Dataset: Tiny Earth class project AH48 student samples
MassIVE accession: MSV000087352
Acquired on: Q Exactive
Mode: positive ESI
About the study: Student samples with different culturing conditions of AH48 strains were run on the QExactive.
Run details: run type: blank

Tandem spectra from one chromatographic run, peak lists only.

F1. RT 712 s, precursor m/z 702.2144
**> 50 %** 73.0472 91.0574 223.0641 285.0104 299.0627 355.0705
**10–50 %** 149.0450 167.0558 225.0434 268.9796 281.0520 297.0831 359.0289 371.1021 429.0907
**≤ 10 %** 114.0732 227.0229 341.0198

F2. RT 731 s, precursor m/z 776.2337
**> 50 %** 73.0472 91.0574 285.0098 299.0624 355.0701
**10–50 %** 149.0448 167.0551 223.0640 225.0430 268.9796 281.0517 359.0294 371.1022 429.0911
**≤ 10 %** 114.0737 221.0847 227.0239 297.0839

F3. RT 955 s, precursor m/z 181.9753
**> 50 %** 113.9638
**10–50 %** 72.9374 131.9743 141.9588 159.9693
**≤ 10 %** 56.9427 90.9478 97.9689
